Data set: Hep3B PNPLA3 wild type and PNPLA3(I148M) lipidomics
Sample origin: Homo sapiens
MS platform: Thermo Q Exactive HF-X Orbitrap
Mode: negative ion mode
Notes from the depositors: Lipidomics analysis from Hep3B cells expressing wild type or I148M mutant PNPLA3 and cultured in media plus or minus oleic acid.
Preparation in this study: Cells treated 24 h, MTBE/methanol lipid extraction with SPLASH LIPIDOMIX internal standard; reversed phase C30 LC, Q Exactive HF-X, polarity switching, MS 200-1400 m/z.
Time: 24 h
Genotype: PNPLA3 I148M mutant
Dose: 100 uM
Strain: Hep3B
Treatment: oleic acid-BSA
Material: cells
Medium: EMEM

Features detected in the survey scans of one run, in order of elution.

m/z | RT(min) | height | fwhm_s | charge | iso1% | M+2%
735.519 | 12.18 | 6.5e4 | 7 | - | - | -
844.531 | 12.18 | 5.7e4 | 9 | - | - | -
727.601 | 12.18 | 5.2e4 | 11 | - | - | -
926.535 | 12.18 | 4.3e4 | 13 | - | - | -
411.384 | 12.20 | 1.2e5 | 59 | 1 | 19 | -
816.510 | 12.20 | 1.1e5 | 6 | - | - | -
743.595 | 12.20 | 9.7e4 | 49 | 1 | 43 | -
939.597 | 12.20 | 7.7e4 | 10 | - | - | -
934.647 | 12.20 | 6.5e4 | 8 | - | - | -
806.669 | 12.20 | 5.8e4 | 6 | - | - | -
356.144 | 12.20 | 4.6e4 | 5 | - | - | -
1122.716 | 12.21 | 2.0e5 | 8 | 1 | 58 | 30
570.511 | 12.21 | 1.7e5 | 6 | 1 | 33 | -
638.498 | 12.21 | 1.3e5 | 5 | - | - | -
859.589 | 12.21 | 1.3e5 | 17 | 1 | 64 | -
795.636 | 12.21 | 1.2e5 | 25 | - | - | -
244.985 | 12.21 | 1.2e5 | 62 | - | - | -
221.154 | 12.21 | 9.1e4 | 21 | - | - | -
842.516 | 12.21 | 6.1e4 | 11 | - | - | -
523.510 | 12.21 | 4.5e4 | 18 | - | - | -
862.558 | 12.23 | 1.8e5 | 11 | 1 | 61 | -
763.602 | 12.24 | 2.5e5 | 18 | - | - | -
880.533 | 12.24 | 9.5e4 | 11 | 1 | 73 | -
233.930 | 12.24 | 6.9e4 | 19 | - | - | -
232.931 | 12.24 | 6.5e4 | 5 | - | - | -
207.088 | 12.24 | 5.5e4 | 37 | - | - | -
629.443 | 12.24 | 4.2e4 | 15 | - | - | -
472.082 | 12.24 | 4.1e4 | 11 | - | - | -
967.554 | 12.26 | 8.1e4 | 5 | 1 | 50 | -
1020.539 | 12.26 | 4.0e4 | 12 | - | - | -
664.514 | 12.26 | 3.8e4 | 5 | - | - | -
875.568 | 12.27 | 7.6e4 | 10 | - | - | -
930.624 | 12.27 | 6.8e4 | 12 | 1 | 62 | -
964.485 | 12.27 | 4.5e4 | 9 | 1 | 61 | -
934.583 | 12.27 | 3.9e4 | 7 | - | - | -
684.558 | 12.27 | 3.7e4 | 7 | - | - | -
212.979 | 12.29 | 2.9e5 | 74 | - | - | -
299.919 | 12.29 | 1.6e5 | 19 | - | - | -
970.502 | 12.29 | 7.5e4 | 13 | 1 | 47 | -
763.538 | 12.29 | 5.9e4 | 12 | - | - | -
1032.473 | 12.29 | 3.8e4 | 8 | - | - | -
826.636 | 12.30 | 1.7e5 | 12 | 1 | 22 | -
769.576 | 12.30 | 1.3e5 | 17 | - | - | -
212.911 | 12.30 | 5.9e4 | 13 | - | - | -
871.551 | 12.30 | 3.8e4 | 9 | - | - | -
250.965 | 12.30 | 3.6e4 | 13 | - | - | -
226.978 | 12.31 | 2.9e5 | 13 | - | - | -
485.000 | 12.33 | 9.2e4 | 49 | - | - | -
756.552 | 12.34 | 1.2e5 | 12 | 1 | 32 | -
329.033 | 12.34 | 1.1e5 | 14 | - | - | -
228.906 | 12.34 | 7.1e4 | 14 | - | - | -
877.645 | 12.34 | 3.9e4 | 9 | - | - | -
799.550 | 12.36 | 1.8e5 | 6 | - | - | -
271.016 | 12.36 | 1.1e5 | 14 | - | - | -
310.931 | 12.36 | 5.7e4 | 12 | - | - | -
316.948 | 12.36 | 4.6e4 | 14 | - | - | -
964.552 | 12.36 | 4.0e4 | 12 | - | - | -
698.514 | 12.37 | 1.3e5 | 12 | 1 | 44 | -
864.575 | 12.37 | 1.1e5 | 9 | - | - | -
384.935 | 12.37 | 6.1e4 | 11 | - | - | -
657.475 | 12.37 | 4.6e4 | 12 | - | - | -
990.566 | 12.37 | 4.4e4 | 18 | - | - | -
755.544 | 12.39 | 2.7e5 | 12 | - | - | -
242.943 | 12.39 | 1.9e5 | 29 | - | - | -
300.096 | 12.39 | 9.4e4 | 18 | - | - | -
407.169 | 12.39 | 6.6e4 | 20 | - | - | -
378.918 | 12.39 | 4.5e4 | 13 | - | - | -
232.986 | 12.39 | 4.3e4 | 16 | - | - | -
689.504 | 12.40 | 8.1e4 | 12 | 1 | 66 | -
264.934 | 12.40 | 5.3e4 | 18 | - | - | -
840.616 | 12.40 | 3.7e4 | 5 | - | - | -
288.937 | 12.40 | 3.7e4 | 13 | - | - | -
770.575 | 12.42 | 7.1e4 | 19 | 1 | 32 | -
280.983 | 12.42 | 5.3e4 | 31 | - | - | -
499.436 | 12.43 | 6.4e4 | 12 | - | - | -
625.516 | 12.43 | 5.9e4 | 9 | - | - | -
812.582 | 12.45 | 2.9e5 | 12 | - | - | -
911.574 | 12.45 | 1.6e5 | 5 | - | - | -
1046.620 | 12.45 | 1.1e5 | 5 | 1 | 73 | -
905.557 | 12.45 | 1.0e5 | 5 | - | - | -
979.561 | 12.45 | 7.9e4 | 5 | - | - | -
329.234 | 12.45 | 3.7e4 | 7 | - | - | -
453.431 | 12.46 | 1.7e5 | 64 | 1 | 37 | -
562.520 | 12.46 | 8.5e4 | 4 | - | - | -
981.569 | 12.46 | 7.7e4 | 4 | - | - | -
824.584 | 12.46 | 6.8e4 | 5 | - | - | -
482.466 | 12.46 | 4.3e4 | 14 | - | - | -
801.615 | 12.48 | 3.3e5 | 6 | - | - | -
762.566 | 12.48 | 2.2e5 | 10 | - | - | -
914.535 | 12.48 | 1.9e5 | 4 | 1 | 54 | -
948.592 | 12.48 | 1.4e5 | 4 | - | - | -
947.584 | 12.48 | 9.9e4 | 4 | - | - | -
788.582 | 12.48 | 7.5e4 | 7 | - | - | -
789.586 | 12.48 | 6.5e4 | 5 | - | - | -
1512.120 | 12.51 | 3.4e5 | 5 | 1 | 130 | -
1510.158 | 12.51 | 1.9e5 | 3 | 1 | 57 | -
940.550 | 12.52 | 2.4e5 | 7 | - | - | -
1607.129 | 12.52 | 2.3e5 | 4 | - | - | -
795.556 | 12.54 | 2.7e5 | 9 | - | - | -
1648.140 | 12.54 | 2.1e5 | 3 | - | - | -
